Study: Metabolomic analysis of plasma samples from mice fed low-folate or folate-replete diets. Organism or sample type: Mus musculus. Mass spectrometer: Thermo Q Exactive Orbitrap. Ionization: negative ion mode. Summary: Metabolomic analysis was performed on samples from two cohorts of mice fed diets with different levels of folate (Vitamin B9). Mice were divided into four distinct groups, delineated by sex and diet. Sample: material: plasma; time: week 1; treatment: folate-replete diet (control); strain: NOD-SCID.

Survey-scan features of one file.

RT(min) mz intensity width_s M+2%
17.93 792.245 2.6e5 15 -
17.93 362.892 2.3e5 18 -
17.93 898.209 1.6e5 15 -
17.93 931.196 1.2e5 10 -
17.93 103.414 1.2e5 17 -
17.93 527.331 9.3e4 10 -
17.93 85.752 9.1e4 14 -
17.93 103.412 7.8e4 21 -
17.93 70.313 7.0e4 13 -
17.95 633.298 3.5e5 13 -
17.95 134.973 3.4e5 22 -
17.95 739.263 3.1e5 9 -
17.95 122.972 2.8e5 25 -
17.95 334.918 2.6e5 22 -
17.95 294.921 2.6e5 10 -
17.95 389.878 2.2e5 15 -
17.95 163.015 2.1e5 21 -
17.95 580.314 2.0e5 10 -
17.95 454.352 1.5e5 18 -
17.95 122.974 1.3e5 13 -
17.95 123.004 1.3e5 17 -
17.95 335.059 1.2e5 10 -
17.95 653.795 1.1e5 14 -
17.95 83.726 1.0e5 17 -
17.95 162.937 1.0e5 14 -
17.95 257.923 7.2e4 20 -
17.97 789.409 3.6e5 21 -
17.97 860.052 3.0e5 18 -
17.97 613.302 2.8e5 16 -
17.97 122.971 2.5e5 16 -
17.97 683.444 2.3e5 17 -
17.97 228.917 2.3e5 22 -
17.97 400.890 2.3e5 14 -
17.97 772.250 2.2e5 14 -
17.97 983.676 2.2e5 8 -
17.97 167.961 1.5e5 23 -
17.97 168.962 1.2e5 14 -
17.97 403.878 1.0e5 18 -
17.97 188.872 9.8e4 14 -
17.97 180.971 9.6e4 13 -
17.97 73.978 8.7e4 7 -
17.99 826.734 3.7e5 16 -
17.99 732.095 3.7e5 10 -
17.99 188.931 3.0e5 14 -
17.99 334.881 2.4e5 20 -
17.99 122.963 2.4e5 17 -
17.99 162.951 2.1e5 23 -
17.99 162.906 1.5e5 13 -
17.99 228.843 1.5e5 15 -
17.99 356.905 1.4e5 9 -
17.99 420.865 8.3e4 13 -
17.99 76.200 7.0e4 9 -
18.00 303.910 2.0e5 16 -
18.00 122.932 1.2e5 7 -
18.00 150.963 1.1e5 23 -
18.00 94.030 5.1e4 8 -
18.02 343.897 1.6e5 18 -
18.02 124.002 1.1e5 20 -
18.02 825.063 9.6e4 12 -
18.02 99.007 9.6e4 21 -
18.02 377.984 8.5e4 6 -
18.04 188.933 2.7e5 10 -
18.04 895.373 1.6e5 10 -
18.04 186.973 6.6e4 12 -
18.06 294.771 5.9e4 7 -
18.08 122.932 7.3e4 10 -
18.08 123.005 5.4e4 9 -
18.10 163.017 8.9e4 8 -
18.10 803.074 8.5e4 10 -
18.12 122.963 1.6e5 9 -
18.12 571.826 1.1e5 13 -
18.12 604.811 1.0e5 11 -
18.12 836.740 9.8e4 9 -
18.12 200.958 9.0e4 14 -
18.12 445.864 7.4e4 8 -
18.12 262.908 4.4e4 11 -
18.14 730.774 1.2e5 11 -
18.14 677.793 1.0e5 9 -
18.14 922.706 6.6e4 8 -
18.14 713.440 5.6e4 6 -
18.14 122.033 4.4e4 18 -
18.14 251.950 4.3e4 13 -
18.14 155.947 4.1e4 9 -
18.16 392.882 2.9e5 14 -
18.16 783.758 1.2e5 9 -
18.16 784.084 7.6e4 8 -
18.16 156.944 6.6e4 21 -
18.16 878.711 6.3e4 6 -
18.16 206.047 6.2e4 12 -
18.16 762.094 5.1e4 7 -
18.16 134.986 4.9e4 21 -
18.16 140.966 4.8e4 11 -
18.18 359.896 4.1e5 9 -
18.18 339.900 2.9e5 12 -
18.18 490.859 2.3e5 13 -
18.18 710.778 1.4e5 11 -
18.18 763.761 1.4e5 9 -
18.18 551.828 1.2e5 9 -
18.18 816.743 1.2e5 8 -
18.18 624.809 1.1e5 12 -
18.18 657.794 1.0e5 13 -
18.18 869.726 6.6e4 8 -
18.18 889.722 6.2e4 8 -
18.18 832.715 5.6e4 9 -
18.18 854.728 5.1e4 6 -
18.18 423.886 4.0e4 11 -
18.20 252.951 4.7e5 12 -
18.20 424.888 4.4e5 12 -
18.20 596.824 2.5e5 12 -
18.20 808.757 1.8e5 13 -
18.20 286.917 1.7e5 13 -
18.20 530.852 1.6e5 13 -
18.20 296.941 1.6e5 12 -
18.20 914.722 1.6e5 11 -
18.20 779.736 1.0e5 9 -
18.20 799.731 9.5e4 8 -
18.20 620.787 9.0e4 9 -
18.20 673.771 8.2e4 12 -
18.20 905.695 7.4e4 8 -
18.20 794.734 5.0e4 9 -
18.22 408.856 3.1e5 11 -
18.22 355.874 2.0e5 12 -
18.22 375.870 1.9e5 9 -
18.22 211.958 1.8e5 13 -
18.22 946.671 1.1e5 9 -
18.22 746.748 9.9e4 9 -
18.22 640.783 9.6e4 12 -
18.22 317.922 9.0e4 13 -
18.22 567.803 8.5e4 11 -
18.22 328.889 7.0e4 13 -
18.22 461.838 6.7e4 9 -
18.22 474.886 5.2e4 8 -
18.22 885.699 5.0e4 7 -
18.22 186.979 5.0e4 12 -
18.22 775.771 4.0e4 5 -
18.24 522.807 3.3e5 12 -
18.24 840.706 2.2e5 8 -
18.24 628.774 2.1e5 12 -
18.24 106.994 1.6e5 17 -
18.24 734.739 1.4e5 11 -
18.24 116.929 9.4e4 16 -
18.24 693.767 9.0e4 8 -
18.24 702.791 8.9e4 14 -
18.24 807.718 7.5e4 5 -
18.24 383.894 7.1e4 13 -
18.24 351.909 6.0e4 9 -
18.24 277.930 5.5e4 17 -
18.24 754.736 5.4e4 7 -
18.24 383.857 5.3e4 7 -
18.24 518.842 4.0e4 11 -
18.26 456.835 4.8e5 13 -
18.26 562.801 1.9e5 12 -
18.26 288.896 9.1e4 14 -
18.26 787.722 8.0e4 6 -
18.26 363.861 7.5e4 8 -
18.26 815.705 7.5e4 4 -
18.26 587.800 6.7e4 11 -
18.26 681.758 6.6e4 8 -
18.26 408.914 6.6e4 8 -
18.26 648.769 6.4e4 5 -
18.26 595.787 6.3e4 7 -
18.26 701.753 5.5e4 12 -
18.26 656.756 5.2e4 9 -
18.26 709.740 4.8e4 7 -
18.26 792.783 4.6e4 7 -
18.26 580.851 4.2e4 8 -
18.28 145.986 1.4e5 12 -
18.28 302.949 1.2e5 9 -
18.28 368.921 1.1e5 12 -
18.28 856.680 1.1e5 7 -
18.28 262.957 9.5e4 9 -
18.28 284.899 8.0e4 14 -
18.28 636.761 6.2e4 7 -
18.28 603.773 6.1e4 7 -
18.28 236.977 6.0e4 11 -
18.28 469.825 5.4e4 11 -
18.28 668.765 5.0e4 11 -
18.28 689.743 4.8e4 7 -
18.28 190.977 4.2e4 14 -
18.28 803.695 4.0e4 6 -
18.30 125.005 1.9e5 18 -
18.30 196.985 1.8e5 13 -
18.30 578.775 1.1e5 13 -
18.30 750.715 1.0e5 9 -
18.30 575.790 5.5e4 8 -
18.30 962.645 4.6e4 8 -
18.30 795.708 4.4e4 5 -
18.32 432.817 4.9e5 14 17
18.32 472.809 2.8e5 13 -
18.32 644.747 1.1e5 12 -
18.32 424.830 9.3e4 13 -
18.32 230.931 8.8e4 15 -
18.32 872.653 6.1e4 10 -
18.32 477.812 6.0e4 13 -
18.32 81.015 4.7e4 20 -
18.32 591.764 4.6e4 10 -
18.32 583.778 4.4e4 8 -
18.32 611.762 4.1e4 11 -
18.32 758.701 4.1e4 8 -
18.32 344.863 4.0e4 16 -
18.32 684.741 3.9e4 13 -
18.32 399.868 3.8e4 13 -
18.32 697.731 3.8e4 6 -
18.32 130.012 3.8e4 13 -
18.34 538.781 1.8e5 14 -
18.34 131.013 1.8e5 14 -
18.34 227.932 9.4e4 14 -
18.34 766.688 8.0e4 7 28
18.34 660.722 8.0e4 14 -
18.34 594.749 7.2e4 20 -
18.34 485.799 7.0e4 12 -
18.34 333.896 5.6e4 11 -
18.34 705.718 4.5e4 6 -
18.34 733.700 4.4e4 10 -
18.34 458.834 4.3e4 14 -
18.34 556.754 4.3e4 25 -
18.34 599.751 3.9e4 13 -
18.36 448.791 3.2e5 28 25
18.36 782.662 7.5e4 13 -
18.36 293.904 6.3e4 12 -
18.36 296.902 5.4e4 13 -
18.36 888.627 5.4e4 12 -
18.36 474.807 5.2e4 16 -
18.36 713.705 4.0e4 6 -
18.38 554.757 1.4e5 26 -
18.38 304.870 8.1e4 13 -
18.38 158.951 7.2e4 17 -
18.38 466.763 6.8e4 23 -
18.38 676.697 6.7e4 24 -
18.38 493.786 5.6e4 12 -
18.38 202.941 5.1e4 18 -
18.38 205.950 3.9e4 11 -
18.40 382.819 4.3e5 23 -
18.40 194.909 2.2e5 14 -
18.40 488.783 2.0e5 26 -
18.40 278.852 1.5e5 17 -
18.40 570.730 1.1e5 25 -
18.40 161.960 6.3e4 13 -
18.40 141.974 5.7e4 13 -
18.40 814.610 5.4e4 22 -
18.40 238.898 4.7e4 17 -
18.40 440.804 4.4e4 23 -
18.40 309.878 4.4e4 12 -
18.42 222.924 3.1e5 18 -
18.42 74.968 1.6e5 18 -
18.42 384.817 1.0e5 18 -
18.42 360.798 8.8e4 17 -
18.42 97.984 8.6e4 20 -
18.42 243.906 6.5e4 13 -
18.42 164.959 6.0e4 14 -
18.42 610.724 6.0e4 24 -
18.42 490.781 5.6e4 19 -
18.42 224.923 5.1e4 14 -
18.42 501.773 5.0e4 16 -
18.42 509.760 4.0e4 20 -
18.44 398.793 2.3e5 22 -
18.44 292.828 1.9e5 14 -
18.44 216.916 1.7e5 14 -
18.44 172.926 1.2e5 16 -
18.44 200.904 8.7e4 16 -
18.44 520.731 8.7e4 20 -
18.44 320.844 7.9e4 16 -
18.44 506.755 4.9e4 24 -
18.44 830.583 4.3e4 13 -
18.46 358.800 2.8e5 17 -
18.46 464.765 2.2e5 25 -
18.46 504.757 1.3e5 24 -
18.46 156.914 1.0e5 16 -
18.46 414.767 8.7e4 17 -
18.46 400.791 6.3e4 22 -
18.46 294.826 5.5e4 14 -
18.46 692.671 5.5e4 23 50
18.46 536.705 3.8e4 16 -
18.46 416.765 3.8e4 10 -
18.48 374.774 7.0e4 14 -
18.48 336.818 5.5e4 16 -
18.48 482.737 4.6e4 19 -
18.48 572.728 3.9e4 23 -
18.48 172.918 3.9e4 23 -
18.48 522.729 3.9e4 17 -
18.50 480.739 1.2e5 22 -
18.50 586.704 7.8e4 23 -
18.50 602.678 4.6e4 19 -
18.52 798.636 6.2e4 23 -
18.54 94.993 2.2e5 32 -
18.54 496.712 5.4e4 17 -
18.56 123.902 2.4e5 35 -
18.56 626.698 4.5e4 20 -
18.56 708.645 4.0e4 20 -
18.58 125.900 8.8e4 61 -
18.80 154.948 3.8e5 15 -
18.80 143.108 3.2e5 6 -
18.84 123.902 1.8e5 19 -
18.84 154.063 4.5e4 42 -
18.88 154.948 4.7e5 5 -
18.92 143.108 2.8e5 5 -
18.98 156.909 1.4e5 39 -
19.00 143.108 3.2e5 5 -
19.00 94.993 2.8e5 27 -
19.04 160.910 4.5e4 42 -
19.08 158.909 4.7e4 40 -
19.10 143.108 3.0e5 6 -
19.22 143.108 3.1e5 17 -
19.61 94.993 3.5e5 19 -
19.81 94.993 3.4e5 8 -
